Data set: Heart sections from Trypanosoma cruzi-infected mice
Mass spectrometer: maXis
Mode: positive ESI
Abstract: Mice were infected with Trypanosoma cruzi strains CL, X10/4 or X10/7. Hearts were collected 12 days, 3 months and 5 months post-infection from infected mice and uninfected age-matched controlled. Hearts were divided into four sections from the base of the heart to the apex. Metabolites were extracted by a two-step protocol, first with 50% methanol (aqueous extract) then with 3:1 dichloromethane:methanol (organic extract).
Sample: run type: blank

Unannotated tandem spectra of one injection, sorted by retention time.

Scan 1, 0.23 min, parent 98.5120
84.0008,12;86.0328,17;87.0041,85;87.9995,11;88.9530,8;89.9485,6;90.9467,52;94.0089,13;96.0101,100

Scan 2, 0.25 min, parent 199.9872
81.0118,15;86.0307,14;90.9484,100;100.9720,15;102.9499,17;106.0040,13;107.0021,20;113.9684,12;114.9479,17;114.9711,14;123.0075,13;125.0054,19;131.9760,12;132.9557,22;134.9854,16;135.9492,15;146.9946,13;148.9756,28;150.9747,30;153.9545,29;158.9579,28;159.0236,18

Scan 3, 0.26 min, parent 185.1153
75.9467,18;88.9519,13;90.9437,48;97.9648,14;98.9687,25;114.9420,13;114.9633,36;116.9727,100;117.9831,33;118.9414,13;119.9762,13;120.9452,12;124.1148,13;124.9638,13;126.9687,23;128.9700,13;131.9738,42;132.9746,26;137.9522,14;149.9818,13;165.9089,15;185.1163,78

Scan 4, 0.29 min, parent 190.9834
84.9605,11;90.0434,4;90.9478,10;97.0056,5;100.9334,5;105.0493,5;105.9630,13;116.9639,13;118.9423,7;119.0022,5;121.9652,100;123.9624,44;126.9425,5;131.9593,14;134.9725,11;136.9527,7;144.9562,5;150.0942,5;154.9619,8;167.9595,6;174.9816,6;180.9825,7

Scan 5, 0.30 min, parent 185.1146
75.9456,13;90.9448,33;93.9544,17;94.9618,14;98.9715,27;108.9611,17;113.9571,16;114.9614,20;116.9719,100;117.9781,13;118.9664,18;125.9693,14;126.9676,20;127.9732,26;131.9727,18;132.9756,42;136.9561,27;147.9562,12;150.9856,22;160.9731,13;167.0124,17;185.1124,30

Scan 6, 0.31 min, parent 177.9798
84.9575,31;85.0672,18;86.9938,21;91.0549,100;97.0083,24;97.9677,25;107.0893,15;108.9631,32;113.9622,15;118.9419,15;119.0494,59;119.9527,15;122.0196,15;126.9238,15;128.9627,13;132.1009,18;132.9648,15;134.9721,14;140.8672,23;146.9582,14;151.0211,17;167.0062,15

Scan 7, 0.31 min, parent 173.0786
84.9606,66;90.9034,95;90.9462,21;97.9605,15;108.9146,38;108.9640,38;113.9647,17;114.9707,32;115.9448,18;118.9425,37;119.9503,19;120.9782,19;121.9648,16;122.9735,19;124.9708,20;126.9678,18;130.9839,17;131.9293,30;144.9929,38;146.9651,32;149.9377,26;173.0781,100

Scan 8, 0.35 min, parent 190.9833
84.9593,7;90.9492,34;93.9539,5;98.9501,5;105.9596,7;116.9612,13;118.9440,23;118.9798,14;121.9662,100;122.9666,7;123.9655,25;124.9824,5;128.9444,5;131.9630,9;133.9618,7;134.9754,5;136.9536,13;136.9926,6;145.9639,6;158.9678,6;162.9689,13;180.9778,6

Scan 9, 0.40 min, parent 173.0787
84.9589,100;88.9801,13;90.9033,24;90.9482,14;92.8995,12;93.0362,13;102.9685,22;105.9714,17;106.0239,14;107.9608,15;113.9649,17;116.9486,12;116.9801,14;119.0117,14;120.9796,13;129.9511,17;131.9286,13;137.0541,13;138.9894,22;146.9597,14;149.9371,15;173.0771,41

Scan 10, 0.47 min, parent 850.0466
95.0094,5;175.9836,8;177.9862,5;183.9540,5;230.9377,5;232.9246,6;243.9398,6;244.9212,5;245.9385,16;246.9196,7;287.9982,5;298.9407,5;315.9393,8;339.9405,8;411.9313,5;469.9547,6;523.9564,5;583.9852,5;675.9821,28;695.9943,5;807.9969,100;809.0062,19

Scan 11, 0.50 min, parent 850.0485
90.0140,6;92.0293,11;154.9980,4;175.9876,8;221.9353,4;234.9643,5;245.9390,18;248.9183,5;254.9688,4;266.9299,5;275.9450,5;359.9415,7;411.9415,6;412.8255,5;438.8636,4;523.9445,5;543.9724,6;675.9786,14;693.9913,5;807.9985,100;809.0025,26;850.0521,10

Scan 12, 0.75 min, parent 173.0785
80.9339,10;80.9456,14;84.9598,100;90.9035,6;104.9612,15;108.9147,12;108.9556,4;126.9280,11;128.0156,17;130.9302,8;133.0078,8;173.0773,37

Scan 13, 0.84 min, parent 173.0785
74.9783,10;79.0209,7;81.0699,5;84.9603,100;97.0091,12;98.9439,10;100.9914,6;102.9682,13;104.0511,8;108.9552,6;120.9813,15;121.9627,8;125.9594,7;126.9409,7;126.9651,5;130.9625,7;131.0012,6;138.9859,8;148.9737,6;150.0166,7;154.0354,6;173.0781,21

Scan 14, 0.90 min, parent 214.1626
79.0202,42;79.9548,11;82.0298,8;84.9599,100;85.9636,12;102.9743,21;112.9673,10;113.9654,15;125.9855,9;136.9055,10;138.9938,8;149.9614,16;151.9391,16;158.9183,13;160.9006,13;180.9834,9;183.9257,10;188.0058,12;188.9538,14

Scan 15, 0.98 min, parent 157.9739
74.9510,15;78.9983,44;81.0422,5;88.9524,43;88.9910,13;90.9475,39;97.0067,100;97.9688,21;99.0065,14;111.9701,29;113.9663,39;124.9986,11;125.9550,11;126.9689,14;129.9755,24;134.9547,11;143.0145,7;148.0161,11;149.0103,5;149.9849,5

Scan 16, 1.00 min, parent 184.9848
75.9518,14;79.0251,14;80.0519,13;90.9462,41;96.9638,13;97.9712,11;99.0035,16;113.9620,19;114.9641,21;115.9625,16;115.9779,12;116.9706,100;117.9789,45;118.9419,12;125.9875,12;126.9654,17;128.9363,13;131.9724,12;132.9749,33;138.9519,11;165.0028,12;172.9529,14

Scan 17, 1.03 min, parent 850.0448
95.0099,10;175.9863,7;182.9703,12;243.9396,9;245.9402,14;248.9221,6;255.9914,7;299.9270,13;319.9299,5;399.8771,5;458.0018,5;543.9568,6;561.9750,5;563.9633,11;583.9799,5;635.9717,8;675.9738,11;676.0032,13;693.9898,6;807.9996,100;809.0048,12;809.9922,7

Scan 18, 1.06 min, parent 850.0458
92.0321,6;95.0111,6;175.9885,7;182.9633,8;183.9542,8;212.9211,6;234.9700,7;245.9400,16;246.9146,8;248.9109,9;299.9247,8;317.9342,10;319.9305,12;339.9468,8;543.9581,8;563.9583,7;655.9761,8;675.9698,17;807.9986,100;809.0014,14;845.9874,6;850.0518,7

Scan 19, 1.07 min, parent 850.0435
166.0300,5;175.9879,11;245.9401,13;246.9158,5;247.9364,6;250.9062,5;271.9327,5;276.9778,5;288.0071,5;317.9449,5;319.9315,5;328.9692,5;381.9491,5;411.9456,5;431.9355,5;451.9465,6;543.9559,8;675.9833,17;694.0204,7;807.9990,100;809.0126,14;850.0466,12

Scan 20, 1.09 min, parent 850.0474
175.9926,4;182.9721,5;245.9396,18;247.9303,3;250.9085,3;254.9766,4;299.9273,11;311.8260,3;319.9309,8;359.9474,5;431.9406,5;471.9578,3;543.9518,6;563.9620,5;675.9840,13;782.5168,3;807.8203,3;808.0013,100;808.9985,14;810.0026,3;824.4413,3;850.0596,6

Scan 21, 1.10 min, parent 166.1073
74.9521,25;74.9707,6;84.9594,100;90.9465,15;102.9467,6;103.0398,13;104.9913,5;105.0053,8;108.9580,10;113.9643,9;116.9644,14;118.9407,29;118.9999,7;120.9661,7;123.0390,7;124.0799,7;131.9742,17;136.9538,9;138.0595,9;142.9708,7;146.9729,17;151.0924,6

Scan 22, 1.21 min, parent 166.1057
74.9549,18;84.9598,100;90.9485,41;91.0515,9;100.9399,8;102.9734,24;105.9644,5;108.9590,11;118.9428,10;119.9411,7;121.9665,27;128.9368,10;131.9609,17;136.9539,26;149.0573,8

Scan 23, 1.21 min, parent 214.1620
79.0175,9;84.9603,100;90.9034,8;93.0340,7;102.9693,6;105.0418,10;113.9617,5;119.0021,7;120.9525,8;120.9827,9;134.9016,14;144.9147,6;149.9388,7;152.9304,5;162.9027,8;172.0836,11;173.1402,8;180.8994,10;184.9740,7;186.9288,8;196.9526,7;204.9500,8

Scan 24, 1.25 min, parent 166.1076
79.0519,13;84.9592,100;89.0598,11;90.9464,32;91.9380,11;93.9529,7;98.9413,13;102.9719,21;118.9443,23;119.9547,11;120.9626,9;121.9665,11;124.0909,7;128.9409,5;136.9520,17;137.9548,12;154.9609,13;155.9658,17

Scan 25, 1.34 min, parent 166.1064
74.9564,11;81.0680,9;84.9594,100;88.0210,9;90.9480,9;99.0298,9;99.9619,8;102.9710,20;105.9656,11;106.9060,9;108.9558,19;109.0773,13;114.9726,11;118.9406,38;121.9642,39;126.9688,10;128.9388,5;131.9415,10;131.9647,11;136.9562,33

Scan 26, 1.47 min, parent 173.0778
84.9597,100;85.9411,10;85.9617,10;88.0206,12;90.9020,21;95.9739,6;102.9727,39;103.9545,9;109.9640,20;120.0102,9;120.9870,22;123.0213,12;128.9447,7;131.9296,13;132.9025,8;149.9405,12;150.0141,24;173.0786,30

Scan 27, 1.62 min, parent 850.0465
90.0147,5;95.0108,5;119.0125,4;175.9879,4;185.9505,4;227.9613,4;231.9170,4;245.9365,6;272.9160,4;288.0074,5;319.9306,8;391.9404,4;411.9456,4;543.9651,11;563.9698,8;583.9661,6;595.8384,4;695.9899,5;807.6700,4;808.0023,100;809.0091,13;850.0369,10

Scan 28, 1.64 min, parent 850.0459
95.0080,6;175.9857,5;230.9289,7;232.9174,5;245.9350,7;246.9165,6;281.0094,6;299.9226,5;319.9318,7;320.9134,6;359.9489,6;411.3620,6;431.9429,5;479.9581,6;490.3262,5;497.4977,5;523.9553,6;543.9373,5;563.9548,8;675.9802,9;808.0016,100;809.0087,26

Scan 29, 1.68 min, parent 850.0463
102.9741,4;167.9363,4;173.9911,4;175.9848,5;243.9410,8;245.9398,13;246.9190,6;247.9394,12;254.9753,7;256.9616,4;268.9224,4;299.9262,5;319.9328,14;320.9206,5;349.9801,4;398.3198,4;543.9724,8;561.9717,4;563.9756,4;675.9784,17;808.0024,100;809.0040,19

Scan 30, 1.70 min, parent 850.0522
97.9952,4;131.9792,4;164.9582,6;175.9871,13;193.9987,5;245.9355,8;246.9208,10;254.9781,5;299.9195,9;319.9345,9;359.9383,8;370.9840,5;429.9547,8;451.9500,9;471.9633,5;543.9668,6;563.9758,6;583.9791,9;655.9854,5;675.9869,13;807.9963,100;808.9856,9

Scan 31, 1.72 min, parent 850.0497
101.9963,4;150.9573,4;173.9964,5;175.9874,13;234.9711,7;243.9378,6;246.9211,5;254.9680,7;299.9288,8;319.9341,11;337.9406,6;431.9655,6;451.9511,7;543.9613,12;563.9615,7;579.9939,7;583.9739,8;655.9715,9;675.9713,11;744.2476,5;808.0023,100;809.0053,15

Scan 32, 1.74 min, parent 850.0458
164.9608,6;175.9901,9;234.9174,6;245.9345,22;246.9174,6;255.9536,6;266.9335,8;298.9322,7;299.9314,9;317.9310,6;320.9135,8;337.9348,6;339.9428,12;341.8922,6;348.9821,8;431.9461,8;451.9363,10;655.9648,6;675.9945,14;807.9998,100;809.0103,13;850.0436,6

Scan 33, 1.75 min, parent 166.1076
74.9571,17;84.9602,100;90.9472,65;91.9451,8;92.9622,14;93.0114,11;99.9454,6;100.9332,10;104.9615,8;105.0448,14;108.9574,16;118.9395,36;120.9788,9;121.0421,11;121.9685,24;136.9227,4;136.9545,44;137.9564,15;138.9900,10;154.9666,31;162.0063,4

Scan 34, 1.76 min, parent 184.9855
79.0536,10;89.9438,13;98.9684,21;100.9402,13;108.9579,18;113.9627,27;114.9655,10;116.9452,11;116.9738,100;117.9803,38;119.9812,12;131.9698,38;132.9737,37;136.9550,16;137.9528,10;142.9624,17;146.9676,9;150.9928,11;154.9537,16;156.9663,10;161.9722,12;174.9840,17

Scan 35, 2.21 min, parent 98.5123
87.0026,18;90.9480,46;95.0105,13;96.0098,100;96.0288,16

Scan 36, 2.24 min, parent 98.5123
87.0031,56;90.9475,100;96.0092,52

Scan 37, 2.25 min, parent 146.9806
77.9326,8;92.9320,8;96.9532,8;97.0066,6;100.9504,13;105.9533,7;106.0040,10;106.9620,8;118.0665,8;118.9388,5;118.9684,9;121.9664,21;123.9650,100;124.0156,19;124.9661,12;130.9944,13;133.9567,16;136.9483,10;138.0172,11

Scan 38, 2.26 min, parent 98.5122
84.0030,5;86.9761,10;87.0050,98;87.1079,7;88.9467,5;89.0678,3;90.9475,35;96.0094,100

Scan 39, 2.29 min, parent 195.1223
86.9417,8;101.9516,10;104.9607,9;105.0665,6;107.0477,49;108.9625,8;109.9565,13;110.9795,7;121.0953,7;127.9673,10;128.0655,9;133.9511,8;135.0456,100;141.9716,8;147.9416,10;148.9395,6;163.0719,8;165.9592,9;170.9420,8;173.0300,8;183.9663,10;188.9295,11

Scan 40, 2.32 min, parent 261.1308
81.0728,12;84.9540,9;93.0693,12;95.0468,8;95.0849,12;107.0510,8;107.0846,14;108.9589,11;119.0676,11;120.9594,8;123.0245,8;134.9725,12;154.9142,11;154.9860,8;170.9541,9;172.0401,8;177.0083,8;180.8848,8;183.0111,25;191.1044,10;216.1619,9;261.1309,100

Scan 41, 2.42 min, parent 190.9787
90.9483,25;97.9914,13;105.9614,89;107.0740,14;107.9606,39;108.9585,30;119.0724,13;121.0098,14;121.1126,17;121.9663,100;122.9713,14;123.9631,21;126.9226,13;133.0992,14;134.9748,33;143.0527,33;145.0623,21;147.0807,16;149.9516,28;152.9674,13;166.9785,13;172.9882,30

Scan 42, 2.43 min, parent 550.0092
74.9330,44;89.0599,35;90.9493,54;115.9607,100;126.9697,46;133.9724,100;135.9655,23;151.9816,43;159.0518,29;178.0557,26;232.9286,25;245.9315,39;246.9220,68;247.9350,52;250.9188,24;259.9341,30;277.9265,33;321.9305,31;490.1570,25;508.9946,29;526.9962,34;537.0280,27

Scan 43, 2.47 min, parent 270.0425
79.0471,19;85.0684,19;90.9467,23;100.9691,21;109.0629,17;129.0029,18;130.9796,17;132.9677,19;138.9846,17;139.0068,24;154.9761,23;156.9930,38;162.9796,17;168.9869,22;180.9937,21;181.0849,16;185.0205,18;211.0085,24;229.0173,23;247.0275,100;251.1496,19;265.0405,22

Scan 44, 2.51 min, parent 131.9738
79.0526,26;80.9924,8;90.9024,29;90.9473,100;91.0552,7;97.0062,8;97.0229,8;97.9695,12;98.9398,7;99.9991,9;100.9401,9;102.9445,7;104.0458,7;108.9135,11;108.9389,9;108.9579,58;113.9626,13;121.9669,40;122.0183,9;123.9455,7;126.9678,8;127.9754,9

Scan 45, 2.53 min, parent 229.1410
81.0725,9;90.9448,6;92.9506,8;97.0669,7;114.9719,6;118.9666,8;119.9825,10;123.0507,6;124.0763,6;128.9652,10;129.9932,8;131.9728,16;146.9928,7;174.9872,11;175.0741,9;181.9458,9;183.1002,6;190.9937,6;197.0996,6;199.0624,6;205.9747,9;229.1428,100

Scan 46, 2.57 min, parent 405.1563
86.9748,12;88.9673,22;90.9469,31;108.9597,18;110.9597,9;116.9622,17;122.9739,12;129.0000,15;132.9569,13;134.9734,18;147.0109,45;150.9688,16;160.9907,10;173.0249,13;178.9986,36;181.0008,20;189.0214,17;191.0358,63;205.0239,11;225.0208,12;235.0626,100;405.1551,21

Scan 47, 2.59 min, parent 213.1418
84.9581,12;90.9489,5;95.0038,11;95.0847,5;111.0370,19;113.0188,47;114.0204,5;115.0271,5;123.0455,6;129.0471,100;130.0485,14;131.0275,20;137.0932,5;145.0111,6;145.0433,45;149.9447,9;179.1013,6;195.0929,5;195.1313,9;196.1330,6;197.0882,7;213.1404,57

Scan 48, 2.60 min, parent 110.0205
85.0062,3;86.8878,5;87.0043,100;88.9497,3;90.9501,6;91.9528,3;95.0126,5;96.0087,60;97.0065,3;98.0100,7;99.0127,5;99.9459,7;100.9469,3;105.0163,4;106.0142,6;107.0128,4

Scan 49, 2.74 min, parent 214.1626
75.0276,16;79.0204,100;80.9991,25;84.9578,16;90.9029,84;92.0572,22;95.0169,14;97.0639,14;108.9150,60;116.9753,18;117.0741,24;126.9278,32;127.9510,20;131.0821,15;131.9305,25;145.9906,18;149.9842,15;153.9236,16;167.9502,14;188.1155,16;191.1466,25;210.9913,14

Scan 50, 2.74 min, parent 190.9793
77.0087,9;98.9495,8;103.0553,8;105.9629,63;108.9031,12;109.9630,9;121.9650,100;122.9583,9;123.9669,18;131.0504,10;131.9630,12;134.9989,15;139.9850,11;144.9452,21;152.9797,9;155.9738,9;157.0010,8;160.9788,11;164.9486,9;167.0390,9;167.9510,8;168.1513,11

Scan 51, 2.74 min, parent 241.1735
81.0768,13;88.0743,8;89.9649,9;111.0372,27;113.0176,13;113.0570,10;126.9246,10;129.0466,100;130.9736,9;131.0524,10;133.0265,10;135.0829,10;145.0423,30;156.9923,9;180.8878,11;183.1484,8;193.1556,12;199.8873,10;223.1161,9;223.1724,17;224.1608,9;241.1704,54

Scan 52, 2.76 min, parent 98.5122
84.0025,9;86.0063,13;87.0044,100;88.9517,16;88.9984,9;90.9477,68;93.0065,10;96.0088,85

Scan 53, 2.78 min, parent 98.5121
74.9349,11;84.0039,14;86.0066,9;87.0048,100;90.9488,65;93.0092,6;94.0075,7;96.0088,65;97.0100,4

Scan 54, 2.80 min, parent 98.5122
77.9995,6;84.0041,18;85.0040,4;86.0056,6;87.0045,100;87.1048,8;90.9471,34;93.0090,6;94.0082,6;94.0347,2;95.0130,8;96.0095,44;96.0417,7

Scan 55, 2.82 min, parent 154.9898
90.9477,100;95.0094,5;98.9590,7;100.9436,14;100.9707,8;108.9578,34;109.0651,10;113.9621,54;114.9731,6;115.9629,6;120.9860,14;128.1084,3;131.9719,15;132.9608,12;139.9834,7;140.9183,8;148.9462,8;153.1342,6

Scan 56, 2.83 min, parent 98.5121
81.9362,13;84.0067,16;84.9730,15;86.0049,16;87.0039,100;88.9543,16;90.9462,35;96.0078,95;97.0112,14

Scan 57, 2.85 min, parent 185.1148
75.9437,15;76.9568,20;85.0648,16;90.9486,56;93.0990,17;97.0322,17;98.9719,33;100.9435,15;102.9568,18;113.9667,17;115.9626,24;116.9718,86;117.9463,18;117.9812,53;128.9751,15;131.9745,100;136.9567,17;138.9547,16;154.9734,16;156.0799,18;162.9905,25;185.1165,27

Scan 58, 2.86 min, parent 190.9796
79.0221,12;88.9668,9;90.9027,11;90.9463,11;98.9435,9;104.9646,11;105.9629,36;106.9791,9;107.9298,10;108.9075,9;117.9579,8;121.9655,100;123.9633,27;139.0039,9;144.8558,12;144.9514,10;149.9530,12;150.0574,11;164.9492,9;164.9828,9;167.9650,28;184.9548,9

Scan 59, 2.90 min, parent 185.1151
74.9519,15;90.9459,13;97.9647,10;102.9546,16;104.8923,8;108.9556,8;113.9627,21;114.9669,15;116.9720,100;117.9830,10;118.9444,14;125.9676,7;126.9706,14;131.9732,9;135.0091,14;138.9544,8;143.9216,8;143.9514,9;144.9781,11;152.9884,13;169.0580,9;181.1235,8

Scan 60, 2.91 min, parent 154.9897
79.0520,14;86.9492,20;88.9519,9;90.9487,100;96.0078,12;100.0765,16;105.0403,5;108.9587,44;110.9577,8;112.0875,16;113.9641,65;119.9255,8;130.9332,14;131.9738,25;136.9535,16;137.0056,16;141.9585,18

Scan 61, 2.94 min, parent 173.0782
79.0220,11;85.9471,12;86.9389,12;90.9033,100;104.0110,11;107.9512,13;108.9140,11;108.9568,13;113.9647,10;116.9767,15;117.0725,10;118.9148,14;120.9581,13;122.0208,22;131.9355,21;142.9767,10;149.9437,16;151.9369,15;162.9480,11;166.9442,12;171.0572,11;173.0771,26

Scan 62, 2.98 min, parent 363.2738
90.9493,6;97.0646,4;121.0148,17;122.9936,5;123.0466,8;137.0098,20;138.0077,8;141.9965,5;153.0034,18;155.0179,32;156.9947,16;162.1034,4;166.0737,5;171.0137,100;189.0249,7;193.0599,5;209.0863,6;210.9451,5;213.0723,6;216.8678,6;268.1464,5;363.2735,7

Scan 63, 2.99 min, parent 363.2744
114.9290,5;121.0120,18;134.9793,7;136.9570,5;137.0091,22;145.0290,5;153.0043,28;155.0166,36;156.0182,5;156.9969,25;171.0141,100;172.0178,7;172.9957,5;173.0247,6;193.9514,5;212.8693,5;245.1052,5;251.1552,7;256.2600,7;260.9444,5;272.9674,5;363.2748,8
